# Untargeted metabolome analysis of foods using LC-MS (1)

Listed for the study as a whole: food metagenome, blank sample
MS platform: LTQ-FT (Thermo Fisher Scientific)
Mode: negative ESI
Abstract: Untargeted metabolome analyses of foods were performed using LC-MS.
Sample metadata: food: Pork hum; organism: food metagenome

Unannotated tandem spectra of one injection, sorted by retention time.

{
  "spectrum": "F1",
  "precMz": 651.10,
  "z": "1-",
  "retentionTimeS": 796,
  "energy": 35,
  "x": [211.03,272.98,322.18,328.14,346.13,384.07,402.08,405.14,408.19,442.19,498.16,516.12,538.22,539.20,540.17,553.23,571.35,633.21],
  "rel": [18.0,4.0,100.0,3.1,3.5,6.8,2.9,2.8,26.9,3.3,2.7,24.6,5.1,4.5,12.6,39.5,3.8,19.9]
}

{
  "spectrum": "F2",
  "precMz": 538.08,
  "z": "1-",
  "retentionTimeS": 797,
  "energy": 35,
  "x": [211.04,346.14,424.08,499.96,501.98,519.77],
  "rel": [2.9,100.0,2.2,3.7,4.3,17.7]
}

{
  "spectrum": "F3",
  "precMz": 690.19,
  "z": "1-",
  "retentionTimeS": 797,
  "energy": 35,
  "x": [211.02,346.13,446.13,554.11,592.21,672.22],
  "rel": [8.7,100.0,2.5,4.4,3.1,2.4]
}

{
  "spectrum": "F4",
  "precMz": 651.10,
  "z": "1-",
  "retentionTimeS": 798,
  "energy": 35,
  "x": [211.01,273.00,322.14,328.14,344.13,384.15,408.19,418.22,426.02,442.08,499.23,516.19,538.16,539.09,540.17,552.75,553.36,633.29],
  "rel": [24.5,5.4,100.0,5.9,4.6,11.6,30.2,4.0,4.1,4.5,5.9,25.2,6.7,4.2,14.2,11.6,35.5,23.6]
}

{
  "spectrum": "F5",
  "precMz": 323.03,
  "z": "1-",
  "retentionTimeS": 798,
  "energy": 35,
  "x": [211.01],
  "rel": [100.0]
}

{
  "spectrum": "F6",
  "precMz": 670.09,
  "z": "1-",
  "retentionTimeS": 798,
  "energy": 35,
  "x": [211.04,313.06,323.02,325.13,346.18,403.06,425.06,426.07,571.19,572.25],
  "rel": [20.5,3.1,100.0,2.9,12.4,6.8,28.3,8.3,3.9,9.1]
}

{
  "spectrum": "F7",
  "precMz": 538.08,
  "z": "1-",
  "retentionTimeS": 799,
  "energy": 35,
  "x": [211.06,344.20,346.16,362.14,424.12,440.21,500.10,501.89,519.80],
  "rel": [3.6,4.2,100.0,10.4,7.9,9.0,2.5,3.0,17.3]
}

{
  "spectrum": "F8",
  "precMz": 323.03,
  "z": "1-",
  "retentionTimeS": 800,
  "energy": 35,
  "x": [210.93],
  "rel": [100.0]
}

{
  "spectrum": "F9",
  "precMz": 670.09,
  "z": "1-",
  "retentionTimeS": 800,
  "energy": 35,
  "x": [211.05,313.06,323.05,346.18,403.03,425.03,426.08,572.29],
  "rel": [21.4,5.5,100.0,11.8,5.1,46.8,11.3,6.6]
}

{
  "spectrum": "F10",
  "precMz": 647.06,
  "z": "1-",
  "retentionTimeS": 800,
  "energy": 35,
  "x": [210.99,305.18,323.07,403.07],
  "rel": [19.1,2.3,100.0,21.6]
}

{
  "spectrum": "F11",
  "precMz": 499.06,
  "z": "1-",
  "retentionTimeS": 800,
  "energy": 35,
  "x": [211.06,323.06],
  "rel": [2.7,100.0]
}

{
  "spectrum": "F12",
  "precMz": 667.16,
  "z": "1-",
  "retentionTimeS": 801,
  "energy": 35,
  "x": [211.05,322.09,323.08,344.30,424.02,555.30,556.13,569.13,649.23],
  "rel": [2.9,12.8,6.7,2.2,2.6,2.0,2.6,100.0,4.5]
}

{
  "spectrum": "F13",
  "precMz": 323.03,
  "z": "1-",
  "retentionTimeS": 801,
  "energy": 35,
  "x": [210.98],
  "rel": [100.0]
}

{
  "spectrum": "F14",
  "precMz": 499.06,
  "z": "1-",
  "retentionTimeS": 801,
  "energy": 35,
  "x": [210.99,323.07],
  "rel": [3.2,100.0]
}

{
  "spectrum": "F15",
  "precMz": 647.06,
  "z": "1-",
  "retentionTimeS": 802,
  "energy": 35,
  "x": [211.04,305.13,323.07,403.09],
  "rel": [20.7,2.6,100.0,21.5]
}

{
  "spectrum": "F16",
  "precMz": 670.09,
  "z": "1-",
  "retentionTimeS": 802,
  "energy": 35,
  "x": [211.07,312.95,323.04,324.09,346.21,362.14,403.15,425.06,426.03,571.20,572.24,651.20],
  "rel": [22.9,8.0,100.0,3.6,15.3,7.3,5.2,70.4,17.9,6.1,7.9,2.4]
}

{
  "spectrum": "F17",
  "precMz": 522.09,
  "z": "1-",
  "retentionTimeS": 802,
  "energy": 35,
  "x": [175.02,176.12,211.11,276.95,323.17,345.10,346.11,461.15,503.16],
  "rel": [14.7,2.3,2.7,6.1,4.2,22.0,100.0,3.3,2.5]
}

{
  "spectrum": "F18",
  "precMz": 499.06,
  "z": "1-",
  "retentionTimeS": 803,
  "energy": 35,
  "x": [211.08,323.08],
  "rel": [4.3,100.0]
}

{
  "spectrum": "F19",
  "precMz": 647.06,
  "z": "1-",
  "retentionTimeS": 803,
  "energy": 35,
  "x": [211.08,305.11,323.07,403.06],
  "rel": [18.9,2.4,100.0,22.1]
}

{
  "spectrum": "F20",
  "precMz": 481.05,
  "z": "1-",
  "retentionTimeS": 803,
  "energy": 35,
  "x": [304.99],
  "rel": [100.0]
}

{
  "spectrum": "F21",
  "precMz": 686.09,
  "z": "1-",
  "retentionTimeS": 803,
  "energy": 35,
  "x": [211.09,305.15,323.08,344.10,362.10,403.07,442.01,668.21],
  "rel": [17.6,2.3,77.0,10.2,100.0,22.0,46.9,2.0]
}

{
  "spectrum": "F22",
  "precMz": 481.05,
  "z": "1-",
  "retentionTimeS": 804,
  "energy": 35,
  "x": [175.04,305.03],
  "rel": [2.0,100.0]
}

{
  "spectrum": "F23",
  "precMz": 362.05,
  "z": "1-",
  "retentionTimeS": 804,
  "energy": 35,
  "x": [210.99],
  "rel": [100.0]
}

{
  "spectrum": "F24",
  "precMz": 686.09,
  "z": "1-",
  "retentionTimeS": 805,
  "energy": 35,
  "x": [211.05,305.11,306.14,323.12,344.19,362.18,403.12,442.01],
  "rel": [17.0,2.9,4.7,55.5,6.4,100.0,22.7,39.1]
}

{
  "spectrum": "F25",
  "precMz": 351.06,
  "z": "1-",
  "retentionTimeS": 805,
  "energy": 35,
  "x": [153.88,175.04,204.99,208.11,221.96,232.05,233.24,235.15,252.43,277.21,281.40,286.00,289.21,290.47,307.23,316.26,332.20,333.34],
  "rel": [36.5,37.2,46.1,42.3,14.9,48.6,51.6,21.0,12.0,17.7,20.5,22.7,100.0,19.7,51.9,25.5,16.2,41.7]
}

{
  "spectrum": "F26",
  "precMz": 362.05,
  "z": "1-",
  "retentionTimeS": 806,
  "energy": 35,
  "x": [210.97],
  "rel": [100.0]
}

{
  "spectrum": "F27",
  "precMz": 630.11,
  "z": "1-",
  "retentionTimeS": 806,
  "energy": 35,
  "x": [210.97,306.22,323.07,324.12,362.19,531.12,532.25,611.27],
  "rel": [32.8,2.4,100.0,2.9,44.1,21.5,5.5,2.2]
}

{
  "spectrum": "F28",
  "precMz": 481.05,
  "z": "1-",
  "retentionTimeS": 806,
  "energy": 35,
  "x": [175.04,237.07,305.04,322.95,462.31],
  "rel": [4.8,9.4,100.0,3.6,3.6]
}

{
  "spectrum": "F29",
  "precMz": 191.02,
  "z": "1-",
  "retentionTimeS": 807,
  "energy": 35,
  "x": [110.87,129.03,172.88],
  "rel": [100.0,2.6,25.4]
}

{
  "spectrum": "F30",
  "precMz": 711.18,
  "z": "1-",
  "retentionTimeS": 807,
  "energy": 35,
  "x": [337.00,355.51,362.83,364.23,366.27,382.38,501.95,520.37,528.08,568.45,581.53,600.42,612.43,630.40,634.56,666.23,669.07,693.16],
  "rel": [15.9,24.3,16.3,12.6,19.6,12.5,27.1,13.2,15.9,37.3,44.4,15.9,54.5,12.8,16.2,43.9,19.6,100.0]
}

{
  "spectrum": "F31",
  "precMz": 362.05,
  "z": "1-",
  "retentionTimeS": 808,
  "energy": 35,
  "x": [210.94],
  "rel": [100.0]
}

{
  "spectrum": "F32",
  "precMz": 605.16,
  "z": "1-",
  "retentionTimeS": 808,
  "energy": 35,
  "x": [174.89,298.19,335.37,346.10,347.10,362.06,412.25,413.09,429.06,458.32,472.11,489.17,505.29,568.57,569.52,574.48,586.37,587.34],
  "rel": [94.1,10.8,20.8,42.1,12.8,8.3,12.5,7.8,22.8,10.9,7.9,8.4,17.1,8.0,14.2,17.3,54.1,100.0]
}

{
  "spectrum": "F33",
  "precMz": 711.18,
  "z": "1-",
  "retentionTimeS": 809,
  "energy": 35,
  "x": [265.18,348.12,366.17,449.25,486.09,489.34,499.54,581.61,591.35,596.38,612.35,635.32,656.54,666.36,691.10,692.44,693.35,694.57],
  "rel": [14.6,20.7,44.6,15.8,43.5,14.6,24.9,27.1,18.2,35.4,20.4,23.4,18.2,100.0,25.4,79.5,35.4,24.0]
}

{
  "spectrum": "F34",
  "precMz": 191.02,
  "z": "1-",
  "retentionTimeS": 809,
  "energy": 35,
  "x": [110.96,129.01,172.95],
  "rel": [100.0,2.1,23.7]
}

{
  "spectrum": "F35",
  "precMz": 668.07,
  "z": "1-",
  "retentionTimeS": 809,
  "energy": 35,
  "x": [211.03,322.07,323.18,344.11,424.13,458.14,556.09,569.29,570.17,650.28],
  "rel": [5.7,6.2,18.4,7.5,4.1,3.0,2.8,58.3,100.0,5.9]
}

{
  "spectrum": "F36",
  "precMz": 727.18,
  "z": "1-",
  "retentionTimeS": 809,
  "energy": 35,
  "x": [362.28,364.35,464.10,483.42,502.04,562.68,569.48,579.90,580.56,581.51,593.32,595.35,611.08,664.70,691.21,696.56,708.34,709.27],
  "rel": [14.3,20.2,8.8,9.6,7.3,7.9,7.2,11.2,11.8,10.6,8.1,19.2,34.6,20.5,9.3,19.4,100.0,63.3]
}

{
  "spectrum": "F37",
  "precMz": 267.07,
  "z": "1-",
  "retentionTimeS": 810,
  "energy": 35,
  "x": [134.97],
  "rel": [100.0]
}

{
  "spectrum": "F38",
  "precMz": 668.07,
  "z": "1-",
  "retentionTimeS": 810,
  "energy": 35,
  "x": [211.07,322.16,323.08,344.14,424.14,458.06,517.25,556.21,569.21,570.27,650.25],
  "rel": [5.6,6.3,20.7,7.6,2.7,2.0,2.6,3.3,42.7,100.0,5.0]
}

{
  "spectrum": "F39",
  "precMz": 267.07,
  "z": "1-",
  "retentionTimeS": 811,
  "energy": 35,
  "x": [134.95],
  "rel": [100.0]
}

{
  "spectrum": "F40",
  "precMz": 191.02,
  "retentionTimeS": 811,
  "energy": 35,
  "x": [110.98,128.92,172.97],
  "rel": [100.0,2.3,21.2]
}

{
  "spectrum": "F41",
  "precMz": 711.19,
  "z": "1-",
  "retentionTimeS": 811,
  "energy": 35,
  "x": [355.39,362.10,366.18,396.29,453.46,486.14,517.26,519.31,535.26,560.27,581.51,596.34,606.27,666.60,667.46,672.54,692.53,693.35],
  "rel": [23.3,40.5,36.8,21.9,28.9,47.3,21.5,27.3,42.7,70.4,34.7,26.8,23.6,58.1,39.5,24.6,93.4,100.0]
}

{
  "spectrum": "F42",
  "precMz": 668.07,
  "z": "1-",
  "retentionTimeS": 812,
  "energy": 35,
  "x": [211.08,272.95,322.27,323.09,344.11,362.09,424.11,458.16,517.21,556.27,569.19,570.25,649.27,650.11],
  "rel": [6.3,2.2,5.6,18.0,8.1,2.4,2.9,2.4,3.5,2.0,24.0,100.0,2.4,8.3]
}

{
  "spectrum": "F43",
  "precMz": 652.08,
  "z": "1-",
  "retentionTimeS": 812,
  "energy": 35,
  "x": [211.09,273.03,305.00,322.21,323.17,328.19,384.09,385.15,389.05,408.10,419.11,499.41,517.13,540.16,553.49,554.25,633.28,634.21],
  "rel": [19.4,3.5,2.6,7.0,45.8,8.0,5.3,5.0,5.3,27.1,11.9,2.4,9.6,6.4,6.0,100.0,3.2,15.3]
}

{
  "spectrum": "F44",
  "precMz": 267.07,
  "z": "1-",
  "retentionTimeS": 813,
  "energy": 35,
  "x": [134.92,237.14],
  "rel": [100.0,3.6]
}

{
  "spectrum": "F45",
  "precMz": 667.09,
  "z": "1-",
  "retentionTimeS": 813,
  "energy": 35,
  "x": [211.03,322.09,323.12,344.13,362.21,397.09,410.13,556.21,569.18,648.15,649.19],
  "rel": [2.0,10.4,4.3,2.6,3.3,2.1,2.1,3.1,100.0,2.1,4.6]
}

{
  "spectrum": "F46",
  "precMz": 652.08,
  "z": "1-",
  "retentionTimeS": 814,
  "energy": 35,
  "x": [210.99,305.18,322.27,323.17,328.18,346.04,383.49,384.14,385.11,389.22,408.17,419.15,516.09,517.10,540.22,554.07,633.46,634.18],
  "rel": [22.7,2.8,11.3,42.5,5.7,2.6,2.3,9.3,2.7,4.4,20.8,13.9,5.2,15.5,3.9,100.0,7.2,11.9]
}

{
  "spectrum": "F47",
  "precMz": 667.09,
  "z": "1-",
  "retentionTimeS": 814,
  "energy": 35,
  "x": [210.98,322.10,323.18,362.14,410.21,424.20,556.22,569.17,648.05,649.24],
  "rel": [2.3,9.4,4.4,3.2,2.5,2.6,2.8,100.0,2.8,4.4]
}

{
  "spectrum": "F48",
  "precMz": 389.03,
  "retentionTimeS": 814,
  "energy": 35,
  "x": [111.00,169.09,173.06,175.01,191.01,213.05,259.26,309.11,328.79,343.39,345.15,358.23,370.42,371.22],
  "rel": [6.7,3.0,3.1,40.7,100.0,49.6,2.0,3.1,3.1,2.5,3.1,2.7,10.7,24.8]
}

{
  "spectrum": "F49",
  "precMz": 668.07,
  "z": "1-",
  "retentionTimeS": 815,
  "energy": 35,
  "x": [211.05,323.13,344.11,424.10,458.07,517.21,570.18,571.22,650.19],
  "rel": [5.5,18.6,6.9,2.3,2.0,2.4,100.0,24.1,4.8]
}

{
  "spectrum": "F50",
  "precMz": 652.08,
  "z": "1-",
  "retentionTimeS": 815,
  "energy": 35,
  "x": [210.99,272.88,322.28,323.17,328.16,346.23,384.09,385.11,389.14,408.13,419.28,516.17,517.11,540.13,553.18,554.27,633.25,634.31],
  "rel": [20.0,3.0,16.2,44.9,5.5,3.8,7.8,3.2,7.2,24.0,12.0,4.8,11.7,8.5,10.9,100.0,9.2,13.6]
}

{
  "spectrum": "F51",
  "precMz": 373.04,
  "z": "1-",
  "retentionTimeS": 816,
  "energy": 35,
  "x": [114.90,174.97,197.01,270.99,313.06,324.76,338.20,355.22],
  "rel": [3.2,100.0,10.6,2.1,11.2,3.2,2.5,24.1]
}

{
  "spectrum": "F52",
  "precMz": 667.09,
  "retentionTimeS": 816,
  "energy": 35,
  "x": [322.12,323.15,344.14,362.21,398.16,409.18,410.19,556.18,569.15,648.14,649.22],
  "rel": [10.0,3.1,2.8,2.7,2.5,2.5,2.2,2.9,100.0,2.6,2.9]
}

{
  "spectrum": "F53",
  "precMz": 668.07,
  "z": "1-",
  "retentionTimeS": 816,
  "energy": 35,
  "x": [210.99,323.14,324.17,344.11,362.19,424.06,517.16,570.19,571.18,650.14],
  "rel": [5.1,20.4,2.8,8.1,2.1,3.8,2.4,100.0,32.7,6.4]
}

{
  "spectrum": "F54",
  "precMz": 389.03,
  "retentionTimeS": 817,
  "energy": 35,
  "x": [111.02,173.05,175.01,191.04,213.03,259.07,309.18,327.15,328.79,343.19,345.25,352.98,364.40,370.18,371.14],
  "rel": [5.2,5.0,47.1,100.0,69.0,2.3,3.1,2.7,3.8,2.4,4.2,2.2,2.7,4.3,25.0]
}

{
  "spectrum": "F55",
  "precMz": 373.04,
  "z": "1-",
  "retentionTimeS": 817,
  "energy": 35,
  "x": [114.98,174.97,196.94,312.99,324.94,338.19,355.21],
  "rel": [3.9,100.0,12.5,10.6,2.4,3.9,28.8]
}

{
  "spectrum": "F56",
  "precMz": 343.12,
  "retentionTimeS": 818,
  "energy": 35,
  "x": [100.88,113.02,114.93,118.88,124.95,130.84,143.00,148.99,160.96,163.03,167.01,174.99,178.92,227.25,267.12,282.66,283.28,325.13],
  "rel": [4.0,18.1,2.7,14.3,3.3,7.8,12.7,3.5,12.5,3.2,30.4,80.9,100.0,3.8,10.5,7.0,5.0,7.4]
}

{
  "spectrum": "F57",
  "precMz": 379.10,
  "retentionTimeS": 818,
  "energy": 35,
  "x": [343.12],
  "rel": [100.0]
}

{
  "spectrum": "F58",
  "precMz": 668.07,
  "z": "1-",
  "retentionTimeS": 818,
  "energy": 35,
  "x": [210.97,323.03,324.12,344.16,424.14,517.20,570.17,571.18,650.14,651.19],
  "rel": [6.4,24.5,5.0,7.7,2.9,2.8,100.0,49.5,5.2,2.9]
}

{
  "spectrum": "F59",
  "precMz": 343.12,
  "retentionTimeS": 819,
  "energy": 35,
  "x": [100.87,112.91,114.80,118.95,124.96,130.96,143.07,149.01,161.00,163.13,166.96,174.94,178.91,191.07,267.20,283.04,299.16,325.19],
  "rel": [4.4,14.7,4.1,12.2,3.9,7.0,21.9,4.6,12.4,3.3,17.3,59.7,100.0,2.6,6.0,6.3,4.0,2.7]
}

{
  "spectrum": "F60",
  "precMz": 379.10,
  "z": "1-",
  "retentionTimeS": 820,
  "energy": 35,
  "x": [343.23],
  "rel": [100.0]
}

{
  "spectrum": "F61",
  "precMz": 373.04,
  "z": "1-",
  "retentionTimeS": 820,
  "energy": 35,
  "x": [115.05,175.06,197.06,297.13,313.18,337.18,338.19,354.67,355.35],
  "rel": [5.7,100.0,10.7,2.6,12.8,2.3,7.3,4.0,33.3]
}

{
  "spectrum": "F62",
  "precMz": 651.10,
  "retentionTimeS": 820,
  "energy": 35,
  "x": [210.92,322.11,328.19,344.18,345.28,347.08,384.17,408.02,499.11,516.22,538.17,539.16,540.20,553.24,614.33,615.18,632.26,633.15],
  "rel": [45.8,100.0,12.4,15.3,13.4,16.0,17.8,43.1,15.1,46.7,29.7,12.4,36.2,74.3,16.7,37.3,44.6,81.1]
}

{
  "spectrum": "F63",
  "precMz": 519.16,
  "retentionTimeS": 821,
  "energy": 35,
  "x": [174.96,259.11,323.00,326.07,382.97,385.11,390.18,415.09,447.34,473.31,475.05,481.21,483.02,483.65,489.11,497.53,500.36,501.26],
  "rel": [100.0,13.7,19.8,7.7,12.3,7.1,9.0,9.6,7.1,10.6,9.7,11.5,29.3,11.2,35.7,8.8,12.1,41.7]
}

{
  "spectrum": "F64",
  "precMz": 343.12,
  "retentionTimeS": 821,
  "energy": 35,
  "x": [101.04,112.88,118.92,130.95,143.06,148.93,160.88,162.94,166.88,174.98,179.00,190.95,227.12,252.85,267.18,283.13,324.19,325.23],
  "rel": [7.7,19.6,14.0,7.6,21.0,3.4,19.5,2.2,8.4,28.8,100.0,5.2,3.9,2.2,4.7,5.8,2.9,3.2]
}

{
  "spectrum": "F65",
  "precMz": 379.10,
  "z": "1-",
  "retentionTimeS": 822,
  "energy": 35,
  "x": [343.17],
  "rel": [100.0]
}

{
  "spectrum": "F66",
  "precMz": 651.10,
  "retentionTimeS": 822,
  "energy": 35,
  "x": [211.05,306.08,322.14,323.24,384.15,408.16,478.38,516.18,521.33,521.99,538.24,539.38,540.18,553.31,613.14,615.17,632.15,633.13],
  "rel": [30.4,15.1,100.0,12.5,14.5,51.0,14.3,47.8,11.6,15.0,18.5,14.3,31.1,57.4,13.3,44.9,17.2,66.6]
}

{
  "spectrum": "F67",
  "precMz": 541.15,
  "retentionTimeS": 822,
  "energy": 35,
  "x": [505.28],
  "rel": [100.0]
}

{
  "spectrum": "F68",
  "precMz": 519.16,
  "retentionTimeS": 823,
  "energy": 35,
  "x": [174.94,191.07,259.00,267.05,326.17,342.99,368.25,390.10,421.25,439.12,457.22,473.09,475.01,481.12,483.20,489.05,500.90,501.70],
  "rel": [100.0,6.4,9.9,7.7,6.1,6.2,6.4,6.2,9.1,8.7,7.3,6.7,24.1,6.3,33.1,23.4,23.9,8.3]
}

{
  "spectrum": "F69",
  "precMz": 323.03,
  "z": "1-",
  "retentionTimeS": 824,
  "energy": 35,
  "x": [210.96],
  "rel": [100.0]
}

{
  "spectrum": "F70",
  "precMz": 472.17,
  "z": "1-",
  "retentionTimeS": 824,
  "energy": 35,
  "x": [343.14],
  "rel": [100.0]
}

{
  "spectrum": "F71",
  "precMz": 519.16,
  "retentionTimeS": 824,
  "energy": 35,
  "x": [175.02,259.05,323.14,325.26,326.22,336.94,368.22,369.14,390.08,415.26,475.15,481.11,482.37,483.12,489.24,497.74,500.32,501.12],
  "rel": [100.0,9.3,7.6,13.2,18.2,9.5,6.1,7.7,15.5,9.7,9.2,12.3,6.7,25.7,7.5,5.9,10.2,26.0]
}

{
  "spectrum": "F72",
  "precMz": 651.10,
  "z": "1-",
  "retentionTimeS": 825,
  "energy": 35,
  "x": [211.11,305.00,307.13,322.13,343.99,345.31,408.08,475.06,478.90,516.07,517.10,521.82,540.18,553.22,554.22,615.03,632.45,633.28],
  "rel": [18.7,23.9,15.7,100.0,21.5,19.8,43.5,14.2,24.5,31.4,24.2,91.1,55.5,89.3,29.4,38.2,20.1,90.4]
}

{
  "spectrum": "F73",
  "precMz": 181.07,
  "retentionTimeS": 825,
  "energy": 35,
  "x": [58.88,70.97,72.89,84.94,86.84,88.94,96.92,100.89,102.94,112.91,114.96,118.91,130.93,143.01,144.84,148.89,160.99,162.96],
  "rel": [14.0,11.1,11.4,4.5,3.6,65.6,4.6,93.2,11.1,26.1,14.5,63.0,28.8,17.3,3.8,18.3,13.0,100.0]
}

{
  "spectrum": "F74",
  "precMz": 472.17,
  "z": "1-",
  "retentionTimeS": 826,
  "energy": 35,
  "x": [343.15],
  "rel": [100.0]
}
